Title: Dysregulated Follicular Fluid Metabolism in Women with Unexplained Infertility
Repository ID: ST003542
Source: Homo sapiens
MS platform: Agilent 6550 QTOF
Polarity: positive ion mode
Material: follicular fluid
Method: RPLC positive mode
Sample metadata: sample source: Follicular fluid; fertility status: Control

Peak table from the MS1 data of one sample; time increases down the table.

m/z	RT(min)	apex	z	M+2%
143.1058	0.20	4.4e2	-	-
196.8618	0.21	3.1e2	-	-
208.1325	0.23	5.4e2	-	-
191.0811	0.23	5.2e2	-	-
231.0524	0.23	3.0e2	-	-
165.0537	0.25	6.5e2	-	-
229.0101	0.25	3.0e2	-	-
193.0853	0.26	5.1e2	-	-
251.0890	0.26	3.0e2	-	-
317.0093	0.31	4.9e2	-	-
280.1608	0.31	3.0e2	-	-
211.0917	0.32	5.1e2	-	-
158.0194	0.32	3.5e2	-	-
129.9700	0.32	2.9e2	-	-
145.0022	0.34	5.0e2	-	-
195.0635	0.34	4.6e2	-	-
227.0158	0.34	4.5e2	-	-
182.0154	0.34	4.3e2	-	-
215.1243	0.34	3.5e2	-	-
173.0571	0.36	5.1e2	-	-
140.0342	0.36	4.5e2	-	-
335.0376	0.36	3.5e2	-	-
158.0813	0.36	3.1e2	-	-
128.9827	0.36	3.0e2	-	-
162.0523	0.37	6.6e2	-	-
190.9340	0.37	4.8e2	-	-
197.0779	0.39	5.1e2	-	-
200.0031	0.39	4.2e2	-	-
420.6561	0.39	3.6e2	-	-
145.0999	0.39	3.2e2	-	-
128.9609	0.39	2.8e2	-	-
437.3404	0.39	2.5e2	-	-
383.3259	0.41	3.3e2	-	-
159.0768	0.42	7.0e2	-	-
201.1005	0.42	5.6e2	-	-
169.9883	0.42	5.2e2	-	-
164.0504	0.42	5.0e2	-	-
202.9987	0.42	3.6e2	-	-
225.1465	0.42	2.5e2	-	-
149.0685	0.44	1.1e3	-	-
362.6986	0.44	3.6e2	-	-
126.0634	0.44	3.4e2	-	-
162.0637	0.46	7.0e2	-	-
236.1266	0.46	3.9e2	-	-
202.0457	0.46	3.7e2	-	-
392.9498	0.46	2.9e2	-	-
115.0742	0.46	2.8e2	-	-
370.7129	0.46	2.7e2	-	-
253.2141	0.50	5.9e2	-	-
209.1144	0.50	5.9e2	-	-
196.0629	0.50	4.4e2	-	-
191.1037	0.50	4.1e2	-	-
107.0587	0.51	1.3e3	-	-
174.0556	0.51	4.1e2	-	-
148.0957	0.51	3.2e2	-	-
162.0550	0.53	8.6e2	-	-
175.0163	0.53	6.3e2	-	-
151.0395	0.53	4.1e2	-	-
245.1016	0.53	3.8e2	-	-
145.9645	0.53	3.8e2	-	-
147.0533	0.55	1.2e3	-	-
125.0951	0.55	9.7e2	-	-
201.0723	0.55	7.4e2	-	-
165.0564	0.55	5.6e2	-	-
255.1054	0.56	5.4e2	-	-
181.1202	0.56	5.1e2	-	-
124.0759	0.56	5.0e2	-	-
138.9623	0.56	4.8e2	-	-
133.9704	0.56	4.5e2	-	-
202.1784	0.56	4.1e2	-	-
253.1067	0.56	3.9e2	-	-
484.6316	0.56	3.6e2	-	-
100.9561	0.56	3.0e2	-	-
195.0643	0.58	7.5e2	-	-
129.0534	0.58	5.2e2	-	-
143.1059	0.58	3.9e2	-	-
146.0688	0.60	5.6e2	-	-
129.1011	0.60	5.0e2	-	-
129.0681	0.60	4.4e2	-	-
225.1833	0.60	4.1e2	-	-
205.1199	0.60	3.3e2	-	-
145.0008	0.60	3.0e2	-	-
155.1074	0.61	5.0e2	-	-
232.0745	0.61	4.6e2	-	-
143.0831	0.61	4.3e2	-	-
214.0872	0.61	3.4e2	-	-
297.2393	0.61	3.0e2	-	-
185.0416	0.61	2.9e2	-	-
108.0668	0.63	1.2e3	-	-
148.0441	0.63	5.2e2	-	-
221.1138	0.63	5.1e2	-	-
215.1253	0.63	3.4e2	-	-
149.1312	0.63	3.1e2	-	-
274.9814	0.65	3.8e2	-	-
158.1527	0.65	3.3e2	-	-
115.0745	0.68	6.4e2	-	-
177.1260	0.68	5.4e2	-	-
146.9937	0.68	4.8e2	-	-
316.0119	0.68	3.5e2	-	-
147.0530	0.72	9.6e2	-	-
137.0239	0.72	5.1e2	-	-
150.0567	0.72	4.2e2	-	-
196.8629	0.72	4.1e2	-	-
156.1376	0.72	3.5e2	-	-
478.6143	0.72	3.4e2	-	-
476.6172	0.72	3.0e2	-	-
107.0588	0.74	1.7e3	-	-
126.0546	0.74	7.0e2	-	-
153.0620	0.74	5.2e2	-	-
193.0841	0.74	4.3e2	-	-
164.0506	0.74	4.2e2	-	-
168.0720	0.74	2.9e2	-	-
185.1164	0.74	2.8e2	-	-
165.0635	0.75	5.0e2	-	-
169.1212	0.75	4.1e2	-	-
168.0501	0.75	3.5e2	-	-
160.0037	0.77	4.7e2	-	-
169.0476	0.77	4.5e2	-	-
145.9650	0.77	4.1e2	-	-
225.1090	0.79	5.6e2	-	-
189.0702	0.79	3.8e2	-	-
482.6346	0.79	3.8e2	-	-
126.0644	0.79	3.8e2	-	-
252.7985	0.79	3.4e2	-	-
159.9732	0.79	3.2e2	-	-
159.0773	0.80	6.6e2	-	-
129.0677	0.80	6.4e2	-	-
197.1151	0.80	4.8e2	-	-
196.0635	0.80	3.9e2	-	-
147.1153	0.80	3.1e2	-	-
120.0495	0.82	1.1e3	-	-
137.0409	0.82	6.2e2	-	-
155.1156	0.82	4.8e2	-	-
162.0642	0.82	4.8e2	-	-
160.0948	0.82	3.6e2	-	-
240.0827	0.84	5.4e2	-	-
254.8216	0.84	4.2e2	-	-
213.0682	0.84	3.0e2	-	-
112.0828	0.87	6.4e2	-	-
165.0527	0.87	5.4e2	-	-
156.9751	0.87	4.2e2	-	-
202.9983	0.87	4.1e2	-	-
191.0813	0.87	3.8e2	-	-
199.0530	0.87	3.7e2	-	-
229.0104	0.87	3.5e2	-	-
171.0788	0.87	3.4e2	-	-
102.0542	0.91	6.3e2	-	-
215.0831	0.91	6.0e2	-	-
120.1007	0.91	5.0e2	-	-
208.1323	0.91	4.9e2	-	-
124.0848	0.91	3.7e2	-	-
198.8600	0.91	3.7e2	-	-
181.1203	0.91	3.4e2	-	-
148.0406	0.93	7.2e2	-	-
162.0520	0.93	5.2e2	-	-
151.0369	0.93	4.8e2	-	-
250.0846	0.93	3.8e2	-	-
141.0356	0.93	3.4e2	-	-
155.0377	0.96	4.8e2	-	-
392.9487	0.96	3.3e2	-	-
102.9477	0.98	4.3e2	-	-
101.0591	0.98	4.2e2	-	-
362.6988	0.98	3.1e2	-	-
542.5897	0.98	3.0e2	-	-
253.1045	0.99	5.5e2	-	-
172.0567	1.05	1.0e4	-	-
191.0133	1.05	9.3e3	-	-
134.9686	1.05	8.9e3	-	-
114.0154	1.05	8.0e3	-	-
123.0415	1.05	3.3e3	-	-
158.0203	1.05	3.2e3	-	-
193.0098	1.05	3.1e3	-	-
135.0527	1.05	2.4e3	-	-
240.0531	1.05	1.9e3	-	-
193.0465	1.05	9.0e2	-	-
201.0417	1.11	1.0e4	1	-
143.9986	1.11	8.3e3	-	-
188.0341	1.11	6.7e3	-	-
115.0066	1.11	6.7e3	-	-
157.0157	1.11	5.1e3	-	-
173.0112	1.11	4.3e3	-	-
168.0498	1.11	4.1e3	-	-
146.9940	1.11	2.6e3	-	-
125.9857	1.11	2.3e3	-	-
153.0386	1.11	1.9e3	-	-
160.0037	1.11	1.8e3	-	-
139.9870	1.11	1.7e3	-	-
112.9773	1.11	1.6e3	-	-
149.9508	1.11	1.5e3	-	-
150.9416	1.11	1.4e3	-	-
132.8888	1.11	1.3e3	-	-
190.9304	1.11	1.2e3	-	-
134.8857	1.11	1.1e3	-	-
169.0480	1.11	1.1e3	-	-
211.0194	1.11	1.1e3	-	-
184.0270	1.11	1.1e3	-	-
169.9876	1.11	1.0e3	-	-
191.9687	1.11	4.1e2	-	-
219.0248	1.16	4.2e3	-	-
413.2631	1.16	3.8e3	-	-
178.9921	1.16	3.5e3	-	-
157.0801	1.16	3.4e3	-	-
301.1390	1.16	2.9e3	-	-
273.1064	1.16	9.9e2	-	-
245.1109	1.16	8.8e2	-	-
130.0490	1.21	1.2e4	-	-
139.0491	1.21	1.1e4	-	-
144.9913	1.21	9.6e3	-	-
181.1070	1.21	7.2e3	-	-
337.1695	1.21	7.2e3	-	-
156.0758	1.21	6.9e3	-	-
113.1064	1.21	4.7e3	-	-
191.1113	1.21	4.6e3	-	-
127.0722	1.21	4.1e3	-	-
157.1686	1.21	2.0e3	-	-
138.0884	1.21	1.7e3	-	-
129.1017	1.21	1.7e3	-	-
213.0720	1.21	1.6e3	-	-
147.1122	1.21	1.6e3	-	-
295.1125	1.21	1.5e3	-	-
182.0792	1.21	1.5e3	-	-
252.9710	1.21	1.4e3	-	-
132.9029	1.21	1.4e3	-	-
198.0821	1.21	1.1e3	-	-
165.0529	1.21	9.3e2	-	-
249.1115	1.21	8.7e2	-	-
128.9844	1.21	8.5e2	-	-
193.0837	1.21	4.8e2	-	-
137.0454	1.28	7.7e3	-	-
241.1026	1.28	6.2e3	-	-
268.1024	1.28	5.4e3	-	-
205.0954	1.28	4.3e3	-	-
144.0791	1.28	4.2e3	-	-
250.0923	1.28	2.2e3	-	-
181.0238	1.28	2.0e3	-	-
133.0310	1.28	2.0e3	-	-
262.1269	1.28	1.8e3	-	-
126.0641	1.28	1.5e3	-	-
206.0998	1.28	1.5e3	-	-
242.9426	1.28	9.3e2	-	-
161.0923	1.28	6.8e2	-	-
141.9824	1.28	5.8e2	-	-
250.1261	1.28	4.6e2	-	-
152.0695	1.36	4.4e3	-	-
152.0211	1.36	3.9e3	-	-
164.1272	1.36	1.7e3	-	-
396.1604	1.36	1.3e3	-	-
134.0594	1.36	9.4e2	-	-
305.1324	1.36	7.2e2	-	-
255.0461	1.36	5.6e2	-	-
128.9612	1.36	4.9e2	-	-
298.9812	1.36	4.5e2	-	-
129.0652	1.42	1.0e4	-	-
186.0858	1.42	1.0e4	1	-
149.0441	1.42	4.2e3	-	-
151.0604	1.42	2.6e3	-	-
276.1426	1.42	2.1e3	-	-
133.1031	1.42	1.8e3	-	-
218.1118	1.42	1.2e3	-	-
328.1376	1.42	6.5e2	-	-
242.1007	1.42	5.3e2	-	-
251.1984	1.42	5.1e2	-	-
100.0753	1.50	7.6e3	-	-
104.0699	1.50	4.9e3	-	-
188.1744	1.50	3.9e3	-	-
171.1478	1.50	3.6e3	-	-
149.0586	1.50	2.7e3	-	-
163.0581	1.50	2.1e3	-	-
260.1109	1.50	2.1e3	-	-
360.1647	1.50	1.8e3	-	-
278.1213	1.50	1.7e3	1	-
102.0480	1.50	1.6e3	-	-
294.1530	1.50	1.6e3	-	-
188.1269	1.50	1.2e3	-	-
144.0644	1.50	1.1e3	-	-
158.0824	1.50	1.1e3	-	-
210.0492	1.50	1.1e3	-	-
257.1112	1.50	9.7e2	-	-
287.1195	1.50	6.6e2	-	-
255.1033	1.50	5.8e2	-	-
286.1388	1.50	5.7e2	-	-
258.1323	1.50	4.7e2	-	-
214.9708	1.50	4.7e2	-	-
200.0001	1.50	4.7e2	-	-
178.9897	1.50	2.7e2	-	-
170.0915	1.55	1.2e4	-	-
247.1060	1.55	1.1e4	-	-
132.0435	1.55	8.2e3	1	-
159.0903	1.55	7.7e3	-	-
128.0808	1.55	7.7e3	-	-
136.0608	1.55	7.6e3	-	-
298.0947	1.55	7.5e3	1	-
201.1011	1.55	6.4e3	1	-
118.0645	1.55	6.0e3	-	-
186.1112	1.55	4.8e3	-	-
124.0861	1.55	3.9e3	-	-
229.0960	1.55	2.8e3	-	-
269.0885	1.55	2.8e3	-	-
135.0463	1.55	2.5e3	-	-
131.0486	1.55	2.5e3	-	-
134.1163	1.55	2.5e3	-	-
148.0961	1.55	2.0e3	-	-
180.0870	1.55	1.9e3	-	-
170.0588	1.55	1.9e3	-	-
128.0696	1.55	1.8e3	-	-
142.1214	1.55	1.7e3	-	-
137.0653	1.55	1.5e3	-	-
185.0916	1.55	9.5e2	-	-
145.0822	1.55	8.8e2	-	-
201.0727	1.55	8.2e2	-	-
142.0638	1.55	8.0e2	-	-
161.1280	1.55	7.5e2	-	-
210.0754	1.55	7.4e2	-	-
220.1523	1.55	6.8e2	-	-
253.0041	1.55	6.7e2	-	-
231.1369	1.55	4.8e2	-	-
214.1084	1.55	4.4e2	-	-
130.0644	1.61	9.6e3	1	-
146.0592	1.61	7.0e3	1	-
158.1162	1.61	2.9e3	-	-
117.0560	1.61	2.5e3	-	-
190.1058	1.61	2.3e3	-	-
209.0902	1.61	1.9e3	-	-
105.0341	1.61	1.9e3	-	-
168.0644	1.61	1.9e3	-	-
162.0564	1.61	1.1e3	-	-
164.0705	1.61	8.4e2	-	-
274.1635	1.61	7.4e2	-	-
256.1173	1.61	4.3e2	-	-
229.0101	1.61	3.6e2	-	-
296.1335	1.69	9.6e3	1	-
158.0907	1.69	2.0e3	-	-
190.0846	1.69	2.0e3	-	-
192.0647	1.69	1.6e3	-	-
213.1172	1.69	1.3e3	-	-
203.0873	1.69	1.3e3	-	-
215.0515	1.69	1.2e3	-	-
187.1076	1.69	8.8e2	-	-
225.1122	1.69	7.9e2	-	-
226.1077	1.69	7.6e2	-	-
176.0900	1.69	7.6e2	-	-
112.1115	1.69	7.1e2	-	-
269.1347	1.69	6.3e2	-	-
219.1325	1.69	6.0e2	-	-
178.0841	1.69	5.8e2	-	-
193.0858	1.69	5.5e2	-	-
179.0305	1.69	5.0e2	-	-
240.0859	1.69	4.7e2	-	-
306.8495	1.69	4.5e2	-	-
199.0571	1.69	4.1e2	-	-
204.1227	1.69	3.7e2	-	-
300.8327	1.69	3.6e2	-	-
307.1159	1.69	3.4e2	-	-
110.0600	1.73	5.7e3	-	-
157.0460	1.73	5.1e3	-	-
211.1052	1.73	4.3e3	-	-
124.0498	1.73	4.0e3	-	-
178.0618	1.73	2.7e3	-	-
141.1015	1.73	2.6e3	-	-
156.1006	1.73	1.6e3	-	-
103.0383	1.73	1.6e3	-	-
147.0442	1.73	1.4e3	-	-
235.2003	1.73	1.4e3	-	-
192.1214	1.73	1.2e3	-	-
194.9631	1.73	1.1e3	-	-
168.1015	1.73	1.1e3	-	-
141.0637	1.73	9.4e2	-	-
172.0975	1.73	8.8e2	-	-
370.3524	1.73	7.4e2	-	-
173.1284	1.73	7.2e2	-	-
196.0974	1.73	5.9e2	-	-
100.0392	1.73	4.9e2	-	-
148.0757	1.73	4.5e2	-	-
208.0959	1.73	3.6e2	-	-
275.1068	1.73	3.3e2	-	-
144.1008	1.78	1.1e4	1	-
266.1586	1.78	9.8e3	1	-
231.0824	1.78	8.4e3	1	-
183.1115	1.78	7.9e3	-	-
223.1044	1.78	3.7e3	-	-
174.1116	1.78	2.7e3	-	-
200.1263	1.78	2.3e3	-	-
164.9194	1.78	2.1e3	-	-
297.0829	1.78	2.0e3	-	-
202.0829	1.78	1.2e3	-	-
321.1291	1.78	1.1e3	-	-
185.1144	1.78	1.1e3	-	-
329.1554	1.78	1.1e3	-	-
220.0961	1.78	1.1e3	-	-
289.0883	1.78	1.0e3	-	-
221.0909	1.78	1.0e3	-	-
246.1306	1.78	9.0e2	-	-
126.0917	1.78	8.0e2	-	-
352.2305	1.78	7.7e2	-	-
174.0544	1.78	7.6e2	-	-
229.1525	1.78	7.5e2	-	-
122.9567	1.78	6.4e2	-	-
184.0386	1.78	5.5e2	-	-
257.0986	1.78	4.5e2	-	-
141.9821	1.78	3.1e2	-	-
